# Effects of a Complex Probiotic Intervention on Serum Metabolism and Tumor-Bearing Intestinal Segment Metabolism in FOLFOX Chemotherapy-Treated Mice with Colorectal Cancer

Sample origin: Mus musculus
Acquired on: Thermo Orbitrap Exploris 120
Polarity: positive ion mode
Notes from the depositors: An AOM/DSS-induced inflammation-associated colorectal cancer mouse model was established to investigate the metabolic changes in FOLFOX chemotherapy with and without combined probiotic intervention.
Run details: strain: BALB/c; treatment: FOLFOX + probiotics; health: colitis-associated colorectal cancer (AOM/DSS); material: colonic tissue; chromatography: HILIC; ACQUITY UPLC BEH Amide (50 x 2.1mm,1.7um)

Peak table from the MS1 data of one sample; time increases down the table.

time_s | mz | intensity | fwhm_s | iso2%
276 | 290.100 | 4.5e5 | 9 | -
276 | 315.080 | 3.3e5 | 19 | -
276 | 651.115 | 1.8e5 | 7 | -
276 | 273.174 | 1.2e5 | 3 | -
276 | 368.077 | 8.1e4 | 10 | -
277 | 525.292 | 1.7e5 | 3 | -
277 | 428.098 | 9.6e4 | 19 | -
277 | 325.092 | 9.2e4 | 6 | -
277 | 214.640 | 8.3e4 | 18 | -
278 | 203.007 | 2.9e5 | 43 | -
278 | 394.087 | 2.4e5 | 5 | -
278 | 347.074 | 2.1e5 | 6 | -
278 | 249.108 | 1.7e5 | 40 | -
278 | 304.098 | 1.2e5 | 7 | -
278 | 882.491 | 9.6e4 | 8 | -
278 | 882.380 | 8.3e4 | 8 | -
278 | 526.432 | 6.4e4 | 36 | -
278 | 329.865 | 6.3e4 | 32 | -
278 | 367.139 | 7.8e5 | 5 | -
278 | 341.989 | 1.9e5 | 8 | -
278 | 352.064 | 1.9e5 | 7 | -
278 | 382.075 | 1.5e5 | 7 | -
278 | 412.248 | 1.1e5 | 19 | -
278 | 227.223 | 1.0e5 | 82 | -
278 | 185.146 | 1.0e5 | 15 | -
278 | 389.120 | 7.3e4 | 4 | -
278 | 202.977 | 7.3e4 | 7 | -
279 | 286.087 | 8.4e5 | 7 | -
279 | 222.029 | 7.3e5 | 7 | -
279 | 185.071 | 6.0e5 | 7 | -
279 | 226.084 | 3.6e5 | 16 | -
279 | 259.113 | 3.2e5 | 13 | -
279 | 363.999 | 3.1e5 | 7 | -
279 | 243.151 | 1.8e5 | 17 | -
279 | 125.000 | 1.7e5 | 7 | -
279 | 216.134 | 1.7e5 | 73 | -
279 | 337.143 | 1.4e5 | 40 | -
279 | 98.985 | 1.3e5 | 7 | -
279 | 379.916 | 1.2e5 | 21 | -
279 | 284.032 | 1.1e5 | 7 | -
279 | 366.053 | 8.1e4 | 4 | -
279 | 487.099 | 7.9e4 | 4 | -
279 | 379.973 | 6.4e4 | 6 | -
279 | 198.088 | 6.4e4 | 6 | -
280 | 326.014 | 5.0e5 | 7 | -
280 | 304.032 | 2.3e5 | 9 | -
280 | 342.016 | 2.0e5 | 7 | -
280 | 334.054 | 1.6e5 | 8 | -
280 | 443.966 | 1.2e5 | 7 | -
280 | 208.118 | 1.1e5 | 67 | -
280 | 158.129 | 8.5e4 | 17 | -
280 | 465.947 | 8.1e4 | 6 | -
280 | 180.102 | 7.8e4 | 117 | -
280 | 423.992 | 7.1e4 | 7 | -
280 | 236.998 | 7.0e4 | 31 | -
280 | 195.969 | 6.3e4 | 10 | -
280 | 218.984 | 2.9e5 | 43 | -
280 | 345.078 | 1.1e5 | 5 | -
280 | 590.311 | 1.1e5 | 3 | -
280 | 332.885 | 9.9e4 | 17 | -
280 | 522.264 | 8.4e4 | 5 | -
280 | 499.973 | 8.4e4 | 5 | -
280 | 521.970 | 7.6e4 | 8 | -
280 | 445.973 | 7.0e4 | 6 | -
280 | 639.070 | 6.9e4 | 7 | -
280 | 198.185 | 6.7e4 | 51 | -
281 | 235.092 | 1.1e6 | 38 | -
281 | 184.056 | 2.8e5 | 7 | -
281 | 275.934 | 2.1e5 | 34 | -
281 | 204.147 | 1.4e5 | 15 | -
281 | 418.005 | 1.1e5 | 8 | -
281 | 414.885 | 9.4e4 | 15 | -
281 | 278.694 | 8.7e4 | 39 | -
281 | 194.118 | 7.8e4 | 94 | -
282 | 305.186 | 1.9e5 | 36 | -
282 | 259.957 | 1.9e5 | 32 | -
282 | 354.867 | 1.3e5 | 19 | -
282 | 177.957 | 1.2e5 | 43 | -
282 | 338.890 | 7.5e4 | 35 | -
282 | 396.832 | 1.3e5 | 33 | -
282 | 451.575 | 1.2e5 | 8 | -
282 | 281.939 | 1.1e5 | 38 | -
282 | 382.867 | 8.5e4 | 26 | -
283 | 262.907 | 4.9e5 | 38 | -
283 | 293.098 | 4.6e5 | 15 | -
283 | 478.769 | 3.6e5 | 4 | -
283 | 437.261 | 2.8e5 | 3 | -
283 | 380.858 | 2.4e5 | 30 | -
283 | 357.934 | 1.5e5 | 17 | -
283 | 294.855 | 1.3e5 | 38 | -
283 | 442.748 | 1.1e5 | 3 | -
283 | 300.984 | 1.0e5 | 31 | -
283 | 256.890 | 8.3e4 | 42 | -
283 | 500.817 | 6.9e4 | 18 | -
283 | 376.847 | 6.5e4 | 34 | -
283 | 316.908 | 6.4e4 | 26 | -
284 | 278.881 | 4.0e5 | 38 | -
284 | 323.698 | 2.7e5 | 3 | -
284 | 398.841 | 1.0e5 | 34 | -
284 | 484.277 | 4.0e5 | 4 | -
284 | 316.690 | 2.1e5 | 3 | -
285 | 240.925 | 1.1e5 | 34 | -
285 | 103.086 | 7.5e4 | 42 | -
285 | 153.077 | 6.5e4 | 6 | -
286 | 189.135 | 7.6e5 | 21 | -
286 | 133.097 | 6.0e5 | 18 | -
286 | 222.001 | 2.2e5 | 41 | -
286 | 115.086 | 2.0e5 | 33 | -
286 | 451.240 | 1.5e5 | 9 | -
286 | 205.154 | 9.6e4 | 19 | -
286 | 155.081 | 7.9e4 | 80 | -
287 | 480.778 | 1.0e5 | 3 | -
287 | 164.092 | 9.1e4 | 54 | -
288 | 346.009 | 1.3e5 | 10 | -
288 | 87.044 | 6.9e4 | 41 | -
289 | 328.695 | 6.8e5 | 4 | -
289 | 152.070 | 5.0e5 | 115 | -
289 | 237.979 | 6.9e4 | 44 | -
289 | 156.066 | 7.3e4 | 84 | -
289 | 295.078 | 7.1e4 | 12 | -
290 | 175.129 | 3.3e5 | 17 | -
290 | 175.111 | 2.7e5 | 14 | -
290 | 197.101 | 2.5e5 | 13 | -
290 | 546.806 | 1.7e5 | 3 | -
290 | 175.106 | 1.6e5 | 9 | -
290 | 364.873 | 1.5e5 | 4 | -
290 | 322.874 | 9.7e4 | 38 | -
291 | 158.092 | 9.7e5 | 19 | -
291 | 191.168 | 9.9e4 | 31 | -
291 | 191.139 | 8.6e4 | 27 | -
291 | 309.166 | 1.2e5 | 27 | -
291 | 141.066 | 8.4e4 | 111 | -
291 | 666.333 | 7.8e4 | 13 | -
291 | 475.268 | 7.1e4 | 24 | -
291 | 396.478 | 6.4e4 | 28 | -
292 | 104.070 | 5.9e5 | 78 | -
292 | 176.116 | 5.9e5 | 18 | -
292 | 364.203 | 1.7e5 | 3 | -
292 | 301.152 | 9.3e4 | 4 | -
292 | 157.074 | 8.1e4 | 30 | -
293 | 130.086 | 5.8e5 | 19 | -
293 | 157.080 | 4.6e5 | 34 | -
293 | 84.081 | 2.8e5 | 32 | -
293 | 157.108 | 9.9e4 | 16 | -
293 | 169.096 | 9.8e4 | 21 | -
293 | 130.097 | 9.4e4 | 25 | -
293 | 167.081 | 8.5e4 | 121 | -
293 | 191.077 | 6.7e4 | 11 | -
293 | 289.053 | 6.3e4 | 10 | -
294 | 325.160 | 1.6e5 | 8 | -
294 | 174.160 | 8.6e4 | 44 | -
294 | 666.668 | 7.8e4 | 11 | -
294 | 564.949 | 6.3e4 | 15 | -
294 | 260.197 | 7.2e5 | 4 | -
294 | 272.171 | 6.9e4 | 10 | -
295 | 185.116 | 1.3e5 | 9 | -
295 | 230.186 | 7.1e4 | 13 | -
296 | 175.131 | 1.4e5 | 17 | -
296 | 514.292 | 9.9e4 | 5 | -
296 | 434.741 | 6.8e4 | 3 | -
296 | 168.113 | 6.8e4 | 83 | -
296 | 106.086 | 3.0e5 | 81 | -
296 | 139.050 | 2.2e5 | 77 | -
296 | 212.164 | 1.7e5 | 57 | -
296 | 162.076 | 1.1e5 | 37 | -
297 | 226.180 | 3.4e5 | 77 | -
297 | 276.169 | 6.8e4 | 11 | -
298 | 161.128 | 1.1e6 | 4 | -
298 | 144.102 | 1.4e5 | 5 | -
298 | 171.113 | 7.3e4 | 66 | -
299 | 184.046 | 1.1e5 | 32 | -
299 | 233.642 | 1.1e5 | 6 | -
299 | 273.653 | 4.7e5 | 4 | -
299 | 92.071 | 1.6e5 | 38 | -
299 | 177.087 | 1.4e5 | 32 | -
301 | 279.159 | 1.3e5 | 63 | -
301 | 131.081 | 1.6e5 | 38 | -
301 | 144.065 | 7.7e4 | 40 | -
302 | 230.175 | 1.1e5 | 60 | -
302 | 200.023 | 1.1e5 | 34 | -
302 | 315.194 | 6.7e4 | 22 | -
303 | 323.205 | 1.4e5 | 4 | -
303 | 179.128 | 1.3e5 | 7 | -
304 | 175.143 | 6.0e5 | 9 | -
304 | 208.156 | 3.3e5 | 13 | -
304 | 146.081 | 1.6e5 | 45 | -
304 | 298.187 | 1.3e5 | 19 | -
304 | 257.100 | 8.2e4 | 71 | -
304 | 243.158 | 1.2e5 | 4 | -
304 | 186.123 | 9.3e4 | 69 | -
304 | 228.090 | 8.5e4 | 27 | -
304 | 522.264 | 6.8e4 | 22 | -
304 | 243.983 | 6.7e4 | 55 | -
304 | 375.704 | 6.3e4 | 7 | -
305 | 316.198 | 1.2e5 | 4 | -
306 | 149.023 | 1.9e5 | 88 | -
306 | 294.682 | 7.6e4 | 4 | -
306 | 259.176 | 7.2e4 | 4 | -
307 | 369.250 | 9.2e5 | 6 | -
307 | 159.168 | 3.6e5 | 40 | -
307 | 316.866 | 1.9e5 | 37 | -
307 | 185.128 | 1.4e5 | 10 | -
307 | 74.060 | 3.9e5 | 42 | -
307 | 244.190 | 2.0e5 | 36 | -
307 | 251.166 | 1.1e5 | 5 | -
307 | 109.076 | 1.0e5 | 39 | -
308 | 288.253 | 2.7e5 | 44 | -
308 | 308.188 | 7.8e4 | 5 | -
309 | 228.196 | 5.1e5 | 52 | -
309 | 126.055 | 2.2e5 | 48 | -
309 | 338.847 | 9.7e4 | 39 | -
310 | 151.625 | 5.5e5 | 6 | -
310 | 276.196 | 4.3e5 | 43 | -
310 | 300.892 | 2.8e5 | 39 | -
310 | 243.207 | 1.2e5 | 81 | -
310 | 122.096 | 9.5e4 | 47 | -
310 | 153.102 | 7.5e4 | 86 | -
310 | 76.076 | 7.1e4 | 60 | -
310 | 123.055 | 1.9e5 | 40 | -
310 | 290.269 | 1.8e5 | 76 | -
310 | 193.133 | 1.3e5 | 46 | -
310 | 214.180 | 1.2e5 | 51 | -
310 | 616.177 | 1.1e5 | 22 | -
310 | 151.096 | 1.1e5 | 44 | -
310 | 174.896 | 1.0e5 | 45 | -
310 | 263.175 | 1.0e5 | 60 | -
310 | 229.191 | 9.9e4 | 42 | -
310 | 266.173 | 9.4e4 | 40 | -
310 | 207.149 | 9.1e4 | 71 | -
310 | 404.865 | 7.3e4 | 22 | -
311 | 142.948 | 7.0e5 | 57 | -
311 | 158.922 | 4.4e5 | 40 | -
311 | 236.899 | 2.3e5 | 28 | -
311 | 160.144 | 1.3e5 | 18 | -
311 | 250.178 | 1.2e5 | 31 | -
311 | 169.097 | 7.5e4 | 33 | -
311 | 326.888 | 7.1e4 | 34 | -
311 | 246.243 | 6.7e4 | 12 | -
311 | 356.859 | 6.3e4 | 34 | -
312 | 164.930 | 3.3e5 | 69 | -
312 | 125.107 | 2.7e5 | 41 | -
312 | 202.180 | 1.3e5 | 58 | -
312 | 123.091 | 1.2e5 | 42 | -
312 | 153.138 | 1.0e5 | 19 | -
312 | 340.884 | 9.0e4 | 42 | -
312 | 127.073 | 6.6e4 | 44 | -
313 | 220.925 | 4.3e5 | 25 | -
313 | 167.118 | 9.5e4 | 85 | -
313 | 211.180 | 8.8e4 | 31 | -
313 | 134.096 | 7.4e4 | 18 | -
313 | 219.174 | 2.1e5 | 10 | -
313 | 196.878 | 1.1e5 | 64 | -
313 | 230.248 | 9.1e4 | 13 | -
313 | 197.165 | 7.1e4 | 46 | -
313 | 219.185 | 6.3e4 | 21 | -
314 | 180.904 | 2.8e5 | 65 | -
314 | 262.896 | 8.1e4 | 24 | -
315 | 151.123 | 1.9e5 | 22 | -
315 | 191.154 | 1.7e5 | 17 | -
315 | 246.922 | 1.4e5 | 17 | -
316 | 243.899 | 9.5e4 | 19 | -
316 | 144.982 | 1.1e6 | 130 | -
316 | 137.107 | 2.8e5 | 32 | -
316 | 165.138 | 2.4e5 | 20 | -
316 | 196.206 | 7.7e4 | 9 | -
317 | 120.081 | 4.1e5 | 32 | -
317 | 177.138 | 2.4e5 | 19 | -
318 | 72.081 | 1.0e6 | 18 | -
318 | 89.107 | 7.2e5 | 41 | -
318 | 146.165 | 5.4e5 | 20 | -
318 | 106.065 | 1.4e5 | 41 | -
318 | 163.123 | 1.2e5 | 26 | -
319 | 146.980 | 5.4e5 | 113 | -
319 | 276.207 | 1.1e5 | 15 | -
319 | 235.913 | 8.0e4 | 30 | -
319 | 227.925 | 7.3e4 | 19 | -
320 | 233.915 | 8.8e4 | 27 | -
320 | 247.004 | 6.8e4 | 38 | -
322 | 144.927 | 1.7e5 | 31 | -
323 | 128.953 | 1.2e5 | 31 | -
323 | 205.170 | 1.2e5 | 21 | -
324 | 304.900 | 1.0e5 | 27 | -
324 | 189.970 | 8.6e4 | 30 | -
325 | 130.159 | 9.3e5 | 14 | -
327 | 260.212 | 1.9e5 | 18 | -
327 | 320.874 | 9.7e4 | 30 | -
328 | 322.910 | 2.0e5 | 28 | -
328 | 246.196 | 1.6e5 | 22 | -
328 | 398.851 | 8.6e4 | 33 | -
329 | 183.149 | 1.2e5 | 27 | -
329 | 400.888 | 8.1e4 | 29 | -
331 | 338.884 | 1.9e5 | 30 | -
336 | 444.895 | 8.2e4 | 35 | -
349 | 102.128 | 5.1e5 | 26 | -
